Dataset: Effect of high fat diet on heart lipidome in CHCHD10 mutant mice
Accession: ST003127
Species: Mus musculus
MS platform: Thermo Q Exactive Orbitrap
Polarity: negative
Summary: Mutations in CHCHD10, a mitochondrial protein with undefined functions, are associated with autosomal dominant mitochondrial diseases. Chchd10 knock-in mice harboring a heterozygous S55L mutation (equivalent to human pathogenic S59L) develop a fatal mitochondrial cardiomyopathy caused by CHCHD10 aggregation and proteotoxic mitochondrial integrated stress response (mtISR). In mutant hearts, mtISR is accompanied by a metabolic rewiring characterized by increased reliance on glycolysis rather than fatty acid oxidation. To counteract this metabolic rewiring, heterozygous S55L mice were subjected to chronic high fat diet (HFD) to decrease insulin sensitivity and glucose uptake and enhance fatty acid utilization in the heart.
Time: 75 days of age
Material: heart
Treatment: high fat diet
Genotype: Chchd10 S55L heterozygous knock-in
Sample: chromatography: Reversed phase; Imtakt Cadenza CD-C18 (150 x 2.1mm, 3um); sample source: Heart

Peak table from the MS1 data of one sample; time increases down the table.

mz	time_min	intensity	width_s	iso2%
382.1310	22.22	3.9e4	40	-
1565.9634	22.24	2.9e5	279	31
620.5975	22.24	2.0e5	8	-
760.6082	22.24	1.9e5	14	15
916.7026	22.24	1.8e5	9	24
780.5830	22.24	1.0e5	10	-
424.1781	22.24	9.3e4	39	-
765.5224	22.24	6.8e4	8	-
932.7766	22.24	5.2e4	8	-
735.6279	22.24	4.2e4	8	-
870.7053	22.24	3.8e4	10	-
984.6913	22.24	3.3e4	7	-
734.5927	22.26	2.1e5	8	8
807.6836	22.26	5.6e4	10	-
1085.7806	22.26	4.7e4	8	-
1417.9164	22.26	4.4e4	11	-
786.6363	22.28	9.1e4	12	-
1004.7708	22.28	7.3e4	10	-
379.1565	22.28	7.0e4	93	-
904.7138	22.28	5.9e4	10	-
624.5938	22.28	4.5e4	8	-
676.6258	22.28	4.0e4	10	-
748.4033	22.28	4.0e4	7	-
887.7242	22.30	2.9e5	10	20
396.1465	22.30	1.1e5	39	-
650.6104	22.30	7.3e4	8	-
955.7112	22.30	3.6e4	10	-
1393.9185	22.32	1.4e5	12	-
1030.7854	22.32	5.7e4	11	-
1569.9777	22.34	6.2e4	17	-
248.9220	22.34	5.1e4	48	-
785.6631	22.34	3.7e4	7	-
1441.9155	22.34	3.6e4	10	-
768.6729	22.34	3.5e4	10	-
1419.9337	22.36	1.7e5	17	-
1541.9485	22.36	8.8e4	8	-
1532.9340	22.36	4.6e4	8	-
835.4569	22.36	3.9e4	6	-
980.7701	22.36	3.6e4	7	-
1467.9300	22.38	3.3e5	11	-
1530.9270	22.38	8.2e4	6	-
1552.9100	22.38	7.8e4	5	65
755.6536	22.38	6.5e4	8	-
1491.9297	22.38	5.3e4	10	-
1012.7713	22.40	1.6e5	14	-
738.6630	22.40	6.4e4	11	-
726.5608	22.40	4.5e4	11	-
828.6500	22.42	2.5e5	10	13
985.7480	22.42	6.1e4	8	-
793.6569	22.42	5.0e4	11	-
696.6435	22.42	3.3e4	8	-
1580.9385	22.44	1.8e5	9	64
1585.9357	22.44	1.3e5	9	38
1596.8956	22.44	4.4e4	9	-
1367.9811	22.44	3.3e4	19	-
685.6114	22.46	1.3e5	7	-
1533.9246	22.46	1.2e5	16	59
747.4799	22.46	1.1e5	7	-
723.6262	22.46	9.3e4	11	-
1575.9081	22.46	4.9e4	8	72
712.6472	22.48	4.2e5	8	12
669.6239	22.48	1.4e5	8	-
702.6181	22.48	5.6e4	8	-
727.6215	22.48	3.8e4	7	-
1594.8811	22.48	3.4e4	7	-
1037.7800	22.50	2.5e5	8	25
729.6368	22.50	2.3e5	9	10
706.6358	22.50	2.2e5	12	-
1011.7644	22.50	1.9e5	11	-
1433.9492	22.50	1.3e5	15	42
634.6114	22.50	1.1e5	9	-
748.6074	22.50	9.3e4	6	-
988.7745	22.50	8.9e4	7	-
1496.1631	22.50	8.6e4	7	-
1369.9177	22.50	8.1e4	7	-
946.7904	22.50	7.7e4	6	-
960.8064	22.50	7.5e4	6	-
1568.9670	22.50	6.6e4	5	-
1014.7856	22.50	6.5e4	13	-
1578.9174	22.50	6.0e4	5	-
974.8219	22.50	5.7e4	6	-
374.2451	22.50	4.4e4	9	-
742.6577	22.50	4.0e4	9	-
373.9947	22.50	3.7e4	8	-
759.6468	22.50	3.4e4	10	-
1063.7937	22.50	3.4e4	5	-
1443.9305	22.52	2.2e5	6	-
1556.9371	22.52	7.3e4	5	-
1571.9927	22.52	6.2e4	5	-
1561.9356	22.52	5.4e4	5	-
1418.9188	22.52	5.4e4	8	-
497.1679	22.52	4.3e4	86	-
1056.8020	22.53	7.7e4	5	-
1127.8096	22.53	5.9e4	5	-
451.2919	22.53	4.6e4	24	-
779.5986	22.55	2.2e5	7	-
759.7598	22.55	1.3e5	12	-
1532.9376	22.55	1.1e5	16	-
1538.9411	22.55	7.6e4	5	-
664.6252	22.55	7.0e4	8	-
271.2279	22.55	4.6e4	33	-
1484.9728	22.55	3.5e4	5	-
1366.9795	22.57	1.8e5	446	-
1546.8792	22.57	9.8e4	14	-
875.8442	22.57	6.3e4	10	-
1560.9333	22.57	5.7e4	13	-
367.2634	22.57	5.3e4	9	-
665.6203	22.59	1.4e5	8	-
1475.4198	22.59	1.0e5	10	-
362.1189	22.59	7.1e4	10	-
1166.9919	22.59	6.3e4	61	-
362.2450	22.61	3.0e5	10	-
361.9941	22.61	3.0e5	10	-
1448.2064	22.61	2.7e5	12	-
1450.7870	22.61	9.5e4	7	-
1105.1903	22.63	2.5e5	7	-
1547.8842	22.63	1.4e5	10	-
581.5261	22.63	1.1e5	36	-
361.8726	22.63	9.5e4	8	-
1450.4226	22.63	9.3e4	9	-
361.7416	22.63	4.1e4	7	-
1432.9377	22.65	9.2e4	8	-
748.4853	22.65	8.8e4	9	-
849.4691	22.65	7.7e4	9	-
1065.9939	22.65	6.2e4	71	-
1390.8814	22.65	4.4e4	12	-
736.4866	22.67	1.9e5	7	-
1485.9100	22.67	1.6e5	13	79
1531.9185	22.67	8.8e4	15	-
1459.9577	22.69	4.8e4	10	-
368.4980	22.69	4.7e4	8	-
1467.9773	22.69	4.6e4	10	-
720.6514	22.71	7.8e4	11	-
242.1757	22.71	5.8e4	13	-
297.2437	22.71	4.8e4	158	-
707.0492	22.71	4.6e4	19	-
850.4734	22.71	3.3e4	5	-
684.6065	22.73	3.1e5	8	29
1461.9791	22.73	2.0e5	12	-
648.6258	22.73	1.5e5	7	-
1039.7953	22.73	9.7e4	9	-
1537.9292	22.73	6.0e4	6	-
632.9379	22.73	5.9e4	21	-
756.6716	22.73	5.7e4	5	-
698.6124	22.73	5.1e4	7	-
1493.9366	22.73	4.2e4	7	-
988.8382	22.73	3.3e4	6	-
678.6407	22.75	1.4e5	11	-
1040.8006	22.75	1.1e5	8	-
974.8203	22.75	5.1e4	6	-
762.6227	22.75	4.9e4	5	-
652.6252	22.77	1.5e5	8	-
1550.0012	22.77	1.1e5	11	-
1013.7786	22.77	1.1e5	7	-
481.3319	22.77	1.1e5	29	-
373.0097	22.77	4.1e4	20	-
832.6072	22.79	1.6e5	7	-
742.5394	22.79	9.2e4	11	-
696.9915	22.79	8.1e4	57	-
831.8175	22.79	7.9e4	11	-
1549.9009	22.79	7.8e4	14	-
831.6603	22.79	5.6e4	8	-
774.5445	22.79	4.8e4	12	-
688.0092	22.79	4.5e4	9	-
845.8321	22.79	3.9e4	9	-
362.4981	22.81	1.6e5	13	-
407.2816	22.81	8.1e4	38	-
821.5645	22.81	6.7e4	13	-
1372.9314	22.81	4.1e4	6	-
505.3325	22.81	4.1e4	30	-
207.1386	22.81	3.8e4	11	-
1455.9764	22.83	2.0e5	9	-
474.2854	22.83	6.5e4	22	-
1452.4398	22.83	5.5e4	9	-
775.5555	22.83	4.5e4	15	-
901.8956	22.83	4.4e4	9	-
523.3309	22.83	4.0e4	13	-
362.7493	22.85	1.5e5	12	-
1449.7354	22.85	1.3e5	11	-
1481.9784	22.85	1.2e5	9	-
1449.5726	22.85	5.9e4	11	-
1420.9388	22.85	4.7e4	14	-
650.9495	22.85	4.3e4	6	-
362.6231	22.85	4.2e4	8	-
1451.1714	22.86	3.6e5	12	-
737.4936	22.86	1.8e5	9	-
221.1547	22.86	1.2e5	141	-
233.1544	22.86	1.2e5	34	-
1488.9286	22.86	8.5e4	18	59
1452.2321	22.86	8.3e4	21	-
1478.1520	22.86	6.4e4	6	-
309.1710	22.86	6.1e4	199	-
369.0014	22.86	5.6e4	9	-
917.8913	22.86	5.5e4	7	-
423.3271	22.86	4.5e4	11	-
481.3005	22.86	4.3e4	9	-
365.7273	22.86	3.7e4	7	-
1448.4989	22.86	3.4e4	11	-
801.8070	22.88	2.3e5	11	10
690.0049	22.88	2.0e5	121	-
369.2527	22.88	5.0e4	9	-
423.0070	22.88	4.8e4	5	-
1544.8910	22.88	4.5e4	7	-
770.6874	22.88	3.9e4	8	-
283.2639	22.88	3.6e4	22	-
833.4732	22.90	1.8e5	16	-
697.6546	22.90	1.7e5	8	-
740.6772	22.90	1.0e5	9	-
1412.9655	22.90	5.0e4	6	-
269.2120	22.90	4.1e4	6	-
1562.9528	22.90	3.8e4	13	-
695.4662	22.90	3.7e4	19	-
379.2686	22.92	4.0e5	124	-
1437.9792	22.92	3.6e5	11	-
708.6511	22.92	2.8e5	9	-
473.2823	22.92	1.8e5	36	-
689.0051	22.92	1.3e5	100	-
453.2873	22.92	1.2e5	45	-
1534.9522	22.92	1.1e5	8	-
713.6406	22.92	6.0e4	6	-
299.2591	22.92	5.6e4	55	-
725.6414	22.92	5.6e4	6	-
1539.9468	22.92	5.2e4	13	-
1560.9607	22.92	4.5e4	8	-
481.1616	22.92	3.2e4	19	-
313.2382	22.92	3.2e4	12	-
236.1055	22.94	1.3e5	208	-
1431.9716	22.94	9.0e4	15	-
459.3268	22.94	7.4e4	63	-
666.6399	22.94	6.7e4	7	-
289.0564	22.94	3.7e4	8	-
259.0007	22.94	3.5e4	6	-
902.8996	22.94	3.2e4	7	-
807.6732	22.96	4.1e4	6	-
815.8231	22.96	3.7e4	6	-
603.8926	22.96	3.6e4	6	-
1407.9706	22.98	2.4e5	11	-
377.2732	22.98	7.9e4	156	-
1552.0191	22.98	5.0e4	19	-
227.0030	22.98	3.5e4	6	-
291.0071	22.98	3.3e4	13	-
631.9421	22.98	3.3e4	33	-
1433.9867	23.00	1.8e5	16	-
363.0021	23.00	7.8e4	13	-
873.8640	23.00	5.5e4	14	-
1452.7538	23.00	5.5e4	7	-
1373.9489	23.00	5.3e4	12	-
804.5774	23.00	3.9e4	5	-
461.2941	23.00	3.6e4	48	-
1457.9836	23.02	2.6e5	16	-
1453.1861	23.02	1.8e5	11	-
1198.8766	23.02	1.3e5	8	35
725.9957	23.02	1.3e5	9	-
363.2532	23.02	7.0e4	11	-
1224.8933	23.02	6.4e4	9	-
738.5021	23.04	8.2e4	9	-
1550.9083	23.04	4.7e4	21	-
887.8811	23.04	3.2e4	5	-
1483.9988	23.06	3.4e5	11	-
794.6222	23.06	2.4e5	14	16
1479.2051	23.06	6.9e4	9	-
1478.8173	23.06	6.1e4	8	-
1479.1679	23.06	5.8e4	8	-
784.7034	23.06	5.5e4	9	-
1562.9837	23.06	4.7e4	37	-
1491.9472	23.06	4.6e4	8	-
487.0204	23.06	4.0e4	49	-
1541.9667	23.08	5.6e4	13	-
277.1446	23.08	4.2e4	127	-
341.0041	23.08	3.4e4	85	-
1515.9586	23.08	3.3e4	20	-
1439.9974	23.10	2.1e5	9	-
1530.0364	23.10	1.2e5	17	-
722.6670	23.10	1.1e5	9	-
1567.9730	23.10	3.9e4	30	-
710.6639	23.10	3.3e4	22	-
1466.0038	23.12	4.1e5	5	-
1459.9989	23.12	2.5e5	18	-
294.1792	23.12	9.6e4	180	-
1536.9669	23.12	9.5e4	38	-
1413.9830	23.12	6.5e4	11	-
680.6564	23.12	6.4e4	8	-
1242.9062	23.12	4.2e4	8	-
754.6936	23.12	4.1e4	11	-
1409.9841	23.14	1.5e5	21	49
1492.0340	23.14	7.4e4	14	-
1375.9624	23.14	5.2e4	13	-
959.9379	23.14	4.0e4	11	-
1100.8262	23.16	9.6e4	11	-
843.8544	23.18	1.1e5	12	24
1390.0492	23.18	3.8e4	8	-
631.8904	23.18	3.3e4	43	-
794.7242	23.18	3.2e4	11	-
1376.9678	23.20	5.1e4	11	-
1453.8182	23.20	4.8e4	11	-
1436.0029	23.22	2.8e5	12	-
1454.1596	23.22	5.1e4	11	-
915.9130	23.22	4.4e4	12	-
455.0144	23.22	3.2e4	80	-
1102.8357	23.22	3.2e4	14	-
1507.0440	23.24	3.5e5	13	-
1486.0119	23.24	2.6e5	20	-
768.7092	23.24	9.7e4	11	17
1076.8272	23.24	9.2e4	11	26
724.6828	23.24	7.0e4	10	-
1459.0125	23.24	6.4e4	5	-
1538.9879	23.24	6.3e4	17	34
785.7005	23.24	4.0e4	12	-
1226.9101	23.26	1.2e5	10	41
1533.9410	23.28	4.3e4	32	-
1532.0499	23.28	3.6e4	17	-
1114.8425	23.28	3.6e4	11	-
1488.0278	23.30	1.4e5	16	-
1469.0314	23.30	1.1e5	12	17
497.1677	23.30	5.8e4	63	-
1512.0326	23.30	5.7e4	12	-
1560.9704	23.30	4.7e4	26	-
1494.0390	23.30	4.6e4	20	29
846.7567	23.30	4.2e4	12	-
1462.0139	23.32	1.5e5	21	-
1442.0126	23.32	1.2e5	13	34
1052.8279	23.32	1.0e5	11	-
632.8866	23.32	8.3e4	57	-
636.8795	23.32	6.4e4	44	-
1415.9976	23.32	4.5e4	12	-
635.8826	23.34	8.7e4	44	-
1438.0154	23.36	1.7e5	20	-
881.4780	23.36	9.3e4	7	-
1413.0025	23.36	4.0e4	19	-
633.8860	23.38	1.1e5	41	-
782.7249	23.38	4.1e4	11	-
570.9019	23.38	3.9e4	45	-
1169.9695	23.38	3.4e4	11	-
1377.9805	23.38	3.3e4	8	-
1483.0415	23.40	3.7e5	25	-
602.8921	23.40	1.1e5	45	32
1464.0311	23.40	9.1e4	11	-
1563.9889	23.40	3.3e4	32	-
830.5930	23.42	1.2e5	38	-
885.9020	23.42	9.7e4	11	-
600.8968	23.42	4.7e4	51	-
804.5773	23.42	4.3e4	31	-
1128.8595	23.44	3.5e4	12	-
833.6117	23.46	5.6e4	16	-
296.0625	23.46	4.2e4	46	-
1066.8441	23.46	3.3e4	10	-
790.5405	23.48	1.3e5	50	-
1509.0604	23.48	7.4e4	24	-
1418.0127	23.48	5.1e4	12	46
1532.9401	23.48	4.3e4	32	-
1556.9400	23.48	3.6e4	29	109
601.8961	23.50	5.6e4	44	-
341.1960	23.50	3.5e4	67	-
796.7412	23.54	6.7e4	8	-
1104.8592	23.54	3.2e4	11	-
1433.0283	23.56	1.8e5	23	13
862.6857	23.56	1.4e5	10	20
265.1480	23.56	1.3e5	95	-
752.7145	23.56	6.7e4	8	-
1054.8429	23.56	5.9e4	12	-
313.1649	23.56	5.2e4	74	-
390.8706	23.56	3.7e4	86	-
297.1531	23.58	2.8e5	81	-
326.1879	23.58	1.8e5	78	-
312.1723	23.58	1.7e5	95	-
848.7732	23.58	5.1e4	12	-
1080.8592	23.58	3.6e4	8	-
885.5516	23.60	8.2e4	7	-
874.7886	23.60	5.7e4	11	-
1459.0471	23.62	2.9e5	13	-
327.1804	23.62	4.5e4	69	-
909.5100	23.62	3.8e4	7	-
340.2033	23.64	1.4e5	92	-
927.9496	23.64	6.7e4	11	31
1485.0662	23.66	7.9e4	14	-
298.1565	23.66	5.2e4	74	-
248.9220	23.70	4.7e4	53	-
347.0600	23.72	3.2e4	48	-
396.1465	23.76	8.5e4	26	-
424.1781	23.78	5.7e4	25	-
393.1722	23.78	4.2e4	37	-
410.1623	23.80	8.9e4	26	-
1461.0649	23.80	7.9e4	11	-
1486.0776	23.80	3.5e4	19	-
382.1309	23.80	3.3e4	26	-
1418.1057	23.86	5.2e4	11	60
969.9964	23.86	4.6e4	10	-
876.8047	23.88	5.5e4	12	-
723.4798	23.90	5.6e4	10	-
902.8201	23.90	4.5e4	10	-
766.5406	23.92	2.5e5	12	14
832.6087	23.92	1.8e5	6	-
742.5406	23.92	1.3e5	6	-
774.5457	23.92	1.0e5	6	-
750.5456	23.92	8.0e4	6	-
831.5975	23.92	6.1e4	13	-
792.5558	23.92	6.0e4	10	-
776.5610	23.92	5.6e4	5	-
857.6762	23.92	3.6e4	12	-
738.5032	23.92	3.3e4	10	-
